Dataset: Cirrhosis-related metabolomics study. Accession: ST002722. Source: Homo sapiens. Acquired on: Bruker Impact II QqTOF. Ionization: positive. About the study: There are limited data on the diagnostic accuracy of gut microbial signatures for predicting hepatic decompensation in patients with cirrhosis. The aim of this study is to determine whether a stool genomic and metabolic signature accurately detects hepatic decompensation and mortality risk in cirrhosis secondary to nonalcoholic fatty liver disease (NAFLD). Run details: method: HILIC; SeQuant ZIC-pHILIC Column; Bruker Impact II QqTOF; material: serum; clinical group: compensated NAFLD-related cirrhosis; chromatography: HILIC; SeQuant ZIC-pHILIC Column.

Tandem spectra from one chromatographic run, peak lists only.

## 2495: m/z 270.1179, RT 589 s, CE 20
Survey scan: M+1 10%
90.0549:100 91.0582:3

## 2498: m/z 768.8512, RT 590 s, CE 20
768.8542:100

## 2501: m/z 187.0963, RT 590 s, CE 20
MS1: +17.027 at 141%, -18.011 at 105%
84.0807:100

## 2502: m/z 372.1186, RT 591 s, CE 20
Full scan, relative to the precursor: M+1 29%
192.0564:100

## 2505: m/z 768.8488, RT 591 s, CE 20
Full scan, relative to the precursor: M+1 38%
768.8528:100

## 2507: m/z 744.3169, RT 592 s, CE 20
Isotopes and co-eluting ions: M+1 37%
744.3251:100

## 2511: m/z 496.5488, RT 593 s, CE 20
496.3424:100 496.5548:74

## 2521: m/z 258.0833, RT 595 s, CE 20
127.0507:100 90.0548:29

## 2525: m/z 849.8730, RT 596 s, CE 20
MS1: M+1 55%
768.8483:100 849.8848:92 769.3557:64

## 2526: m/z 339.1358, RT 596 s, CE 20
169.0363:100 170.0399:8 177.0869:8 102.0550:7

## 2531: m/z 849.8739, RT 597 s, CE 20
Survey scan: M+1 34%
849.8856:100 769.3587:98 768.8523:76

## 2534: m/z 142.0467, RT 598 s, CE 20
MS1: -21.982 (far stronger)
95.0599:100
